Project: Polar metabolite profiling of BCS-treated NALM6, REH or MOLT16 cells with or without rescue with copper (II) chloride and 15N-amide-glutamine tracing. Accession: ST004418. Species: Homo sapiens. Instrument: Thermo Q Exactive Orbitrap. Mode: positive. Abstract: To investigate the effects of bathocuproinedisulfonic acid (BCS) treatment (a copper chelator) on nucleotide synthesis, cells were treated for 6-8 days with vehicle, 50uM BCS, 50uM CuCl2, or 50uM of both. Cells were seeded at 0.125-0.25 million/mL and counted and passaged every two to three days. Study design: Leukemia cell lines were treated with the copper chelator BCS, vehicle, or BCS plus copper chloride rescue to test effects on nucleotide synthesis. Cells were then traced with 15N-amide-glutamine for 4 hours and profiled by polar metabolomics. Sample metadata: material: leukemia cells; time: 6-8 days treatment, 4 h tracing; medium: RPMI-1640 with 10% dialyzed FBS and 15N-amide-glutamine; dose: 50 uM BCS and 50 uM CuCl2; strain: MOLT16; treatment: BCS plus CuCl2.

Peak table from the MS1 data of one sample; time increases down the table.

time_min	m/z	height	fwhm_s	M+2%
10.61	335.072	1.1e5	12	-
10.61	333.064	1.0e5	13	-
10.61	134.118	9.2e4	18	-
10.63	104.107	9.2e5	15	-
10.63	102.128	1.7e5	63	-
10.68	347.058	1.1e5	13	-
10.71	189.196	1.1e5	52	-
10.71	246.060	9.2e4	20	-
10.71	157.080	9.1e4	26	-
10.71	135.067	8.6e4	17	-
10.71	302.242	8.3e4	9	-
10.73	124.083	5.7e5	9	-
10.73	154.134	1.8e5	31	-
10.73	124.096	1.5e5	11	-
10.73	154.117	8.1e4	21	-
10.76	295.076	9.5e4	15	-
10.83	150.998	9.8e4	14	-
10.83	324.058	8.2e4	9	-
10.86	97.076	3.7e5	8	-
10.86	124.083	3.2e5	8	-
10.86	447.067	1.9e5	14	-
10.86	721.504	1.6e5	9	-
10.86	385.026	1.0e5	11	-
10.86	289.066	8.7e4	15	-
10.88	377.081	5.1e5	14	-
10.88	489.084	4.6e5	11	-
10.88	329.060	3.6e5	14	-
10.88	318.080	3.1e5	14	-
10.88	230.027	3.0e5	27	-
10.88	371.128	2.4e5	15	-
10.88	484.129	2.3e5	14	-
10.88	118.079	1.8e5	18	-
10.88	360.054	1.7e5	18	-
10.88	362.068	1.6e5	12	-
10.88	598.000	1.4e5	17	-
10.88	457.303	1.3e5	15	-
10.88	318.092	1.3e5	17	-
10.88	517.130	1.2e5	31	-
10.88	444.379	1.2e5	21	-
10.88	128.143	1.2e5	33	-
10.88	342.042	1.1e5	20	-
10.88	146.165	1.1e5	37	-
10.88	476.114	1.0e5	11	-
10.88	430.108	1.0e5	17	-
10.88	397.163	9.7e4	27	-
10.88	346.075	9.5e4	17	-
10.88	531.158	8.7e4	14	-
10.91	273.036	9.3e4	12	-
10.96	320.060	2.5e5	36	-
10.96	384.076	2.4e5	14	-
10.96	124.051	1.5e5	14	-
10.96	388.047	1.3e5	11	-
10.96	182.093	1.0e5	31	-
10.96	198.186	8.0e4	34	-
10.98	261.071	5.5e5	22	-
10.98	313.066	2.7e5	21	-
10.98	389.080	1.8e5	19	-
10.98	331.076	1.7e5	31	-
10.98	282.081	8.8e4	33	-
10.98	378.085	8.8e4	17	-
11.01	136.062	7.8e5	7	-
11.03	148.074	9.0e5	13	-
11.03	102.128	1.9e5	15	-
11.03	186.017	1.1e5	13	-
11.03	166.065	8.3e4	51	-
11.06	448.119	4.2e5	21	-
11.06	274.055	8.9e4	37	-
11.08	250.092	9.1e5	28	-
11.08	304.065	8.1e5	16	-
11.08	260.076	2.9e5	19	-
11.08	349.086	2.2e5	27	-
11.08	439.020	1.0e5	22	-
11.08	175.072	8.3e4	10	-
11.08	124.042	8.2e4	18	-
11.11	584.088	8.4e5	13	-
11.11	531.970	6.9e5	15	-
11.11	589.009	4.8e5	15	-
11.11	303.081	3.8e5	21	-
11.11	232.081	3.4e5	25	-
11.11	239.066	2.8e5	28	-
11.11	422.035	2.7e5	16	-
11.11	165.051	2.5e5	24	-
11.11	602.949	2.4e5	18	-
11.11	461.104	2.0e5	13	-
11.11	547.000	1.7e5	12	-
11.11	589.044	1.4e5	13	-
11.11	303.046	1.3e5	22	-
11.11	96.056	1.3e5	15	-
11.11	94.045	1.2e5	21	-
11.11	274.103	1.2e5	24	-
11.11	627.946	1.2e5	16	-
11.11	196.061	1.2e5	25	-
11.11	760.972	1.1e5	13	-
11.11	180.051	1.1e5	12	-
11.11	275.039	1.0e5	21	-
11.11	81.999	1.0e5	10	-
11.11	276.090	8.7e4	25	-
11.11	124.025	8.3e4	18	-
11.11	258.079	8.0e4	28	-
11.13	81.045	9.1e5	10	-
